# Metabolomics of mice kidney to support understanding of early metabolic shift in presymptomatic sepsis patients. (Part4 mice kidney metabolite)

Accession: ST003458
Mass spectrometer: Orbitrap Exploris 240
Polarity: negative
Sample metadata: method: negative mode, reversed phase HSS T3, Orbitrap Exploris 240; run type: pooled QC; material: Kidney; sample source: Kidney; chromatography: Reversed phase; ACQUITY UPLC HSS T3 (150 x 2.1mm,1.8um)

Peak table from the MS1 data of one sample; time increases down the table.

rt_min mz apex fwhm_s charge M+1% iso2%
1.48 259.986 2.8e5 3 - - -
1.48 103.004 2.3e5 2 - - -
1.48 417.917 2.1e5 3 - - -
1.48 374.042 2.1e5 3 - - -
1.48 203.067 2.1e5 3 - - -
1.48 119.035 2.0e5 3 - - -
1.48 406.112 2.0e5 3 - - -
1.48 266.088 1.7e5 3 - - -
1.48 214.989 1.6e5 3 - - -
1.48 388.058 1.6e5 3 - - -
1.48 179.056 1.5e5 3 - - -
1.48 329.044 1.3e5 2 - - -
1.48 101.024 1.1e5 5 - - -
1.48 352.997 1.0e5 3 - - -
1.48 300.989 9.7e4 3 - - -
1.48 308.971 9.6e4 6 - - -
1.48 267.994 9.4e4 3 - - -
1.48 249.958 8.9e4 3 - - -
1.48 384.072 8.0e4 3 - - -
1.48 142.051 6.4e4 3 - - -
1.49 260.089 8.4e4 3 - - -
1.50 237.062 1.2e5 3 - - -
1.50 317.020 9.8e4 4 - - -
1.51 239.931 4.0e5 4 - - -
1.51 195.051 3.2e5 3 1 8 -
1.51 277.904 2.5e5 3 - - -
1.51 309.887 1.9e5 4 - - -
1.51 187.019 1.8e5 3 - - -
1.51 271.915 1.8e5 3 - - -
1.51 311.884 1.6e5 4 - - -
1.51 183.879 1.6e5 3 - - -
1.51 344.947 1.5e5 7 - - -
1.51 131.035 1.3e5 3 - - -
1.51 263.038 1.2e5 3 - - -
1.51 231.968 1.0e5 3 - - -
1.51 185.876 9.4e4 3 - - -
1.51 219.009 8.8e4 3 - - -
1.51 313.881 6.2e4 2 - - -
1.52 178.880 2.3e5 3 - - -
1.52 183.848 1.8e5 3 - - -
1.52 110.958 1.7e5 3 - - -
1.52 298.914 1.5e5 3 - - -
1.52 185.845 1.2e5 3 - - -
1.52 260.940 1.2e5 3 - - -
1.52 159.869 1.1e5 4 - - -
1.52 180.879 1.0e5 2 - - -
1.52 283.939 9.1e4 4 - - -
1.52 346.944 9.0e4 6 - - -
1.53 127.870 4.2e5 3 - - -
1.53 217.866 3.9e5 3 - - -
1.53 197.808 3.6e5 4 - - -
1.53 207.837 3.5e5 3 - - -
1.53 205.840 3.4e5 3 - - -
1.53 195.811 2.7e5 4 - - -
1.53 271.105 2.0e5 3 - - -
1.53 199.805 1.5e5 4 - - -
1.53 163.847 1.5e5 5 - - -
1.53 161.850 1.4e5 4 - - -
1.53 219.845 1.3e5 6 - - -
1.53 228.846 1.2e5 5 - - -
1.53 238.875 1.1e5 3 - - -
1.53 209.834 1.1e5 5 - - -
1.53 148.879 1.0e5 4 - - -
1.53 221.843 9.3e4 3 - - -
1.53 220.814 8.9e4 4 - - -
1.53 187.874 8.5e4 4 - - -
1.53 123.902 8.1e4 5 - - -
1.53 229.874 7.8e4 3 - - -
1.53 218.817 7.7e4 5 - - -
1.53 230.843 7.5e4 5 - - -
1.53 219.863 7.0e4 4 - - -
1.54 129.936 3.5e5 3 - - -
1.54 116.929 3.4e5 8 - - -
1.54 227.894 3.1e5 3 - - -
1.54 137.899 2.3e5 3 - - -
1.54 197.902 2.1e5 3 - - -
1.54 144.923 1.5e5 3 - - -
1.54 163.941 1.4e5 5 - - -
1.54 173.926 1.3e5 3 - - -
1.54 101.941 1.3e5 5 - - -
1.54 85.947 1.1e5 3 - - -
1.54 302.055 9.9e4 3 - - -
1.54 119.908 9.8e4 3 - - -
1.54 180.974 7.9e4 8 - - -
1.54 101.934 7.5e4 4 - - -
1.54 199.899 7.1e4 3 - - -
1.54 248.904 6.4e4 4 - - -
1.56 198.936 4.4e5 56 - - -
1.56 274.105 4.0e5 2 - - -
1.56 216.099 3.3e5 2 - - -
1.56 272.027 1.8e5 3 - - -
1.56 229.937 1.7e5 3 - - -
1.56 303.131 1.7e5 2 - - -
1.56 203.068 1.7e5 3 - - -
1.56 257.126 1.7e5 2 - - -
1.56 159.078 1.6e5 2 - - -
1.56 243.028 1.5e5 2 - - -
1.56 260.089 1.2e5 4 - - -
1.56 258.075 1.1e5 3 - - -
1.56 185.057 1.1e5 3 - - -
1.56 233.078 1.0e5 3 - - -
1.56 222.098 1.0e5 3 - - -
1.56 336.091 1.0e5 3 - - -
1.56 287.136 9.2e4 3 - - -
1.56 229.987 8.4e4 4 - - -
1.56 337.039 8.2e4 3 - - -
1.56 154.947 8.1e4 21 - - -
1.56 128.035 7.8e4 4 - - -
1.56 233.042 7.5e4 3 - - -
1.56 102.934 7.4e4 11 - - -
1.56 236.929 6.9e4 5 - - -
1.56 274.985 6.6e4 3 - - -
1.56 253.050 6.2e4 3 - - -
1.57 191.020 3.0e5 3 - - -
1.57 287.002 2.8e5 2 - - -
1.57 102.949 2.6e5 27 - - -
1.57 162.982 2.3e5 19 - - -
1.57 129.019 2.2e5 3 - - -
1.57 111.009 2.0e5 3 - - -
1.57 208.986 1.9e5 2 - - -
1.57 142.999 1.8e5 4 - - -
1.57 355.009 1.4e5 3 - - -
1.57 229.048 1.1e5 2 - - -
1.57 113.989 8.7e4 4 - - -
1.57 85.030 7.2e4 3 - - -
1.57 305.971 6.8e4 3 - - -
1.57 261.024 6.1e4 2 - - -
1.58 315.885 3.7e5 3 - - -
1.58 317.882 2.2e5 3 - - -
1.58 254.015 1.9e5 3 - - -
1.58 290.088 1.9e5 3 1 10 -
1.58 253.131 1.4e5 3 - - -
1.58 279.908 9.6e4 3 - - -
1.58 325.913 9.2e4 4 - - -
1.58 289.937 9.2e4 3 - - -
1.58 103.004 7.0e4 3 - - -
1.60 331.948 2.0e5 3 1 16 -
1.60 232.939 8.0e4 3 - - -
1.60 320.955 6.7e4 3 - - -
1.61 71.014 1.5e5 5 - - -
1.61 119.035 1.1e5 3 - - -
1.61 223.900 1.1e5 5 - - -
1.61 159.011 1.0e5 3 - - -
1.61 227.937 9.8e4 3 - - -
1.61 222.911 9.4e4 3 - - -
1.61 319.947 7.9e4 3 - - -
1.61 390.870 7.1e4 4 1 26 -
1.62 221.902 3.2e5 4 - - -
1.62 207.051 2.3e5 4 1 10 -
1.62 257.879 2.0e5 4 - - -
1.62 215.937 1.3e5 5 - - -
1.62 259.876 1.3e5 4 - - -
1.62 177.913 1.2e5 5 - - -
1.62 339.838 9.1e4 6 1 14 -
1.62 245.126 8.2e4 3 - - -
1.62 228.081 7.1e4 3 - - -
1.64 275.089 4.1e5 3 1 10 -
1.64 331.916 1.1e5 3 - - -
1.64 333.913 6.9e4 3 - - -
1.64 171.947 5.9e4 4 - - -
1.65 257.914 7.0e4 12 - - -
1.66 116.929 2.1e5 4 - - -
1.66 255.822 1.5e5 11 - - -
1.66 257.819 1.3e5 12 - - -
1.67 219.845 2.0e5 12 - - -
1.67 287.008 2.0e5 4 1 8 -
1.67 287.926 1.2e5 4 - - -
1.68 221.842 1.5e5 12 - - -
1.68 196.029 7.8e4 4 - - -
1.68 317.937 7.7e4 4 - - -
1.68 289.923 6.3e4 4 - - -
1.69 301.152 1.0e5 4 - - -
1.72 197.808 2.3e5 12 - - -
1.72 195.811 1.7e5 12 - - -
1.72 270.911 1.5e5 4 - - -
1.72 144.923 1.3e5 11 - - -
1.72 199.805 9.8e4 12 - - -
1.72 189.871 9.2e4 11 - - -
1.72 146.046 8.7e4 4 - - -
1.72 119.908 8.4e4 7 - - -
1.72 165.844 8.3e4 9 - - -
1.72 272.908 7.8e4 4 - - -
1.72 228.846 7.7e4 12 - - -
1.72 227.937 7.0e4 7 - - -
1.73 163.847 2.2e5 10 - - -
1.73 161.850 2.0e5 11 - - -
1.73 173.926 1.1e5 11 - - -
1.73 123.878 8.0e4 10 - - -
1.75 129.867 1.4e5 10 - - -
1.75 219.863 1.4e5 11 - - -
1.75 187.874 1.4e5 10 - - -
1.75 293.885 9.9e4 10 - - -
1.75 269.879 8.9e4 4 - - -
1.75 143.884 6.9e4 10 - - -
1.75 283.856 6.5e4 11 - - -
1.76 197.902 4.0e5 10 - - -
1.76 163.941 1.6e5 11 - - -
1.76 123.902 1.5e5 14 - - -
1.76 199.899 1.2e5 10 - - -
1.76 179.936 1.2e5 11 - - -
1.76 153.913 1.1e5 10 - - -
1.76 239.903 1.0e5 11 - - -
1.76 511.793 9.8e4 11 - - -
1.76 213.873 9.2e4 10 - - -
1.76 134.988 9.1e4 12 - - -
1.76 145.014 9.0e4 6 - - -
1.76 133.907 8.4e4 10 - - -
1.76 303.913 7.6e4 9 - - -
1.76 275.919 6.6e4 9 - - -
1.76 101.024 6.5e4 9 - - -
1.76 91.912 6.4e4 11 - - -
1.76 289.936 5.8e4 5 - - -
1.77 201.136 2.6e5 4 1 9 -
1.77 229.874 1.4e5 11 - - -
1.77 101.941 1.3e5 27 - - -
1.77 180.900 9.4e4 11 - - -
1.77 102.934 7.5e4 20 - - -
1.77 279.908 6.6e4 7 - - -
1.78 155.874 2.1e5 6 - - -
1.78 157.872 1.2e5 11 - - -
1.78 307.856 9.2e4 11 - - -
1.78 336.859 8.9e4 12 - - -
1.79 230.115 2.6e5 3 1 11 -
1.79 238.875 1.2e5 11 - - -
1.79 465.787 8.4e4 11 1 35 -
1.79 265.890 7.8e4 10 - - -
1.79 248.904 7.2e4 11 - - -
1.80 358.209 3.1e5 3 1 20 -
1.80 261.109 6.8e4 3 - - -
1.80 175.025 6.5e4 3 - - -
1.82 227.115 2.8e5 3 1 10 -
1.82 342.088 5.7e4 4 - - -
1.83 133.014 1.9e5 4 - - -
1.83 143.935 1.2e5 18 - - -
1.83 251.115 1.0e5 3 - - -
1.83 299.136 9.0e4 3 - - -
1.83 223.109 8.6e4 3 - - -
1.83 185.947 6.2e4 10 - - -
1.83 432.084 6.0e4 3 - - -
1.84 262.003 4.7e5 3 1 8 6
1.84 419.933 4.2e5 4 1 25 6
1.84 270.010 3.9e5 3 - - -
1.84 400.055 3.8e5 3 1 16 -
1.84 446.061 3.1e5 3 1 18 -
1.84 330.072 2.6e5 3 - - -
1.84 251.973 2.6e5 3 - - -
1.84 349.120 1.9e5 3 - - -
1.84 373.927 1.6e5 4 1 19 -
1.84 517.134 1.4e5 3 - - -
1.84 278.049 1.3e5 3 - - -
1.84 303.005 1.3e5 3 - - -
1.84 286.062 1.3e5 3 - - -
1.84 653.939 1.2e5 3 1 32 -
1.84 241.945 1.1e5 3 - - -
1.84 491.007 1.0e5 3 - - -
1.84 324.036 1.0e5 3 - - -
1.84 198.994 9.9e4 3 - - -
1.84 345.045 9.0e4 3 - - -
1.84 253.970 9.0e4 3 - - -
1.84 242.015 8.9e4 3 - - -
1.84 307.000 8.6e4 4 - - -
1.84 208.972 8.3e4 3 - - -
1.84 243.942 8.1e4 3 - - -
1.84 89.941 7.9e4 3 - - -
1.84 258.999 7.4e4 3 - - -
1.84 232.041 7.0e4 3 - - -
1.84 349.058 7.0e4 3 - - -
1.84 316.036 6.9e4 3 - - -
1.84 335.076 6.9e4 3 - - -
1.84 87.925 6.9e4 4 - - -
1.84 116.072 6.5e4 3 - - -
1.84 205.968 6.3e4 3 - - -
1.84 417.938 6.1e4 3 - - -
1.84 234.007 5.7e4 3 - - -
1.85 250.965 2.5e5 5 - - -
1.85 242.934 1.5e5 5 - - -
1.85 103.920 1.1e5 4 - - -
1.85 318.953 1.1e5 4 - - -
1.85 252.962 8.8e4 4 - - -
1.85 436.032 6.3e4 3 - - -
1.86 328.982 2.5e5 5 1 13 -
1.86 240.937 2.2e5 5 - - -
1.86 276.139 1.5e5 3 - - -
1.86 276.913 1.0e5 5 - - -
1.86 374.987 9.6e4 5 - - -
1.86 582.866 9.4e4 6 1 29 -
1.86 278.910 8.8e4 6 - - -
1.86 273.972 7.5e4 4 - - -
1.86 213.918 7.4e4 5 - - -
1.86 158.908 7.1e4 7 - - -
1.88 348.859 2.0e5 28 - - -
1.88 304.869 2.0e5 27 - - -
1.88 323.029 6.1e4 3 - - -
1.90 511.793 9.3e4 12 1 22 -
1.90 549.168 6.4e4 3 - - -
1.91 348.026 2.1e5 3 1 11 -
1.91 173.093 1.4e5 3 - - -
1.91 136.863 9.3e4 9 - - -
1.91 274.859 7.6e4 23 - - -
1.91 303.029 7.3e4 3 - - -
1.92 327.969 4.7e5 3 1 9 64
1.92 272.173 2.9e5 3 1 11 -
1.92 208.029 2.4e5 3 - - -
1.92 337.997 2.4e5 3 1 14 32
1.92 332.110 8.4e4 3 - - -
1.92 291.992 5.9e4 3 - - -
1.93 239.903 9.8e4 13 - - -
1.93 157.872 9.2e4 9 - - -
1.93 183.848 8.7e4 9 - - -
1.93 180.973 8.4e4 26 - - -
1.93 136.910 8.3e4 21 - - -
1.93 463.923 8.2e4 3 1 30 -
1.93 339.838 7.4e4 8 1 23 -
1.94 160.842 4.0e5 9 1 4 98
1.94 272.958 1.5e5 3 - - -
1.94 258.978 1.3e5 3 - - -
1.94 126.881 1.2e5 15 - - -
1.94 304.984 1.2e5 3 - - -
1.94 128.035 1.1e5 3 - - -
1.94 178.018 1.1e5 3 - - -
1.94 305.992 1.0e5 3 - - -
1.94 170.833 9.5e4 13 - - -
1.94 170.871 8.9e4 25 - - -
1.94 284.926 8.2e4 3 - - -
1.94 256.955 7.8e4 12 - - -
1.94 168.836 7.6e4 12 - - -
1.94 187.861 7.5e4 9 - - -
1.94 128.878 7.2e4 15 - - -
1.94 262.929 6.5e4 3 - - -
1.94 172.868 6.5e4 25 - - -
1.95 333.121 1.3e5 4 - - -
1.95 250.929 6.6e4 4 - - -
1.95 285.120 6.1e4 3 - - -
1.96 224.023 2.4e5 4 - - -
1.96 221.842 1.5e5 12 - - -
1.96 244.167 1.0e5 3 - - -
1.98 219.845 2.5e5 12 - - -
1.98 119.035 9.8e4 3 - - -
1.98 261.109 8.9e4 3 - - -
1.98 243.900 8.0e4 3 - - -
1.98 245.897 5.9e4 3 - - -
1.99 257.819 1.5e5 12 - - -
1.99 355.910 6.1e4 4 - - -
1.99 353.913 6.0e4 4 - - -
2.00 197.808 2.4e5 10 - - -
2.00 163.847 2.3e5 9 - - -
2.00 195.811 1.9e5 12 - - -
2.00 255.822 1.5e5 12 - - -
2.00 199.805 1.0e5 9 - - -
2.02 100.934 3.7e5 4 - - -
2.02 129.936 2.5e5 6 - - -
2.02 144.923 1.3e5 7 - - -
2.02 173.926 1.0e5 6 - - -
2.02 148.879 9.8e4 10 - - -
2.02 119.908 7.7e4 5 - - -
2.02 85.947 7.1e4 6 - - -
2.03 209.834 1.8e5 7 - - -
2.03 238.875 1.1e5 12 - - -
2.03 223.902 8.8e4 12 - - -
2.03 143.884 7.4e4 7 - - -
2.03 275.919 6.7e4 12 - - -
2.03 231.871 6.4e4 12 - - -
2.03 248.904 6.3e4 13 - - -
2.04 197.902 4.2e5 13 - - -
2.04 161.850 2.4e5 7 - - -
2.04 229.874 1.7e5 12 - - -
2.04 187.874 1.6e5 7 - - -
2.04 219.863 1.5e5 9 - - -
2.04 199.899 1.5e5 12 - - -
2.04 123.902 1.3e5 12 - - -
2.04 189.871 1.2e5 7 - - -
2.04 153.913 1.1e5 12 - - -
2.04 213.873 8.9e4 7 - - -
2.04 180.900 8.5e4 14 - - -
2.04 265.890 8.4e4 7 - - -
2.04 293.885 8.1e4 9 - - -
2.04 123.878 8.0e4 10 - - -
2.04 228.846 7.8e4 9 - - -
2.04 165.844 7.5e4 7 - - -
2.04 465.787 7.4e4 14 1 32 -
2.04 283.856 7.1e4 7 - - -
2.05 129.867 1.3e5 12 - - -
2.06 102.934 5.8e4 11 - - -
2.09 203.014 2.0e5 4 - - -
2.09 115.021 9.4e4 7 - - -
2.09 189.957 6.7e4 9 - - -
2.09 196.957 5.8e4 7 - - -
2.10 202.079 4.5e5 4 1 14 -
2.10 229.952 3.7e5 4 1 11 11
2.10 313.004 3.6e5 4 1 14 -
2.10 232.976 3.5e5 4 1 4 33
2.10 268.978 3.2e5 4 1 9 11
2.10 183.947 3.0e5 4 - - -
2.10 187.978 2.9e5 6 - - -
2.10 188.949 2.6e5 4 - - -
2.10 144.959 1.9e5 5 - - -
2.10 221.012 1.9e5 4 - - -
2.10 185.963 1.8e5 4 - - -
2.10 227.973 1.8e5 4 - - -
2.10 420.916 1.6e5 5 1 22 -
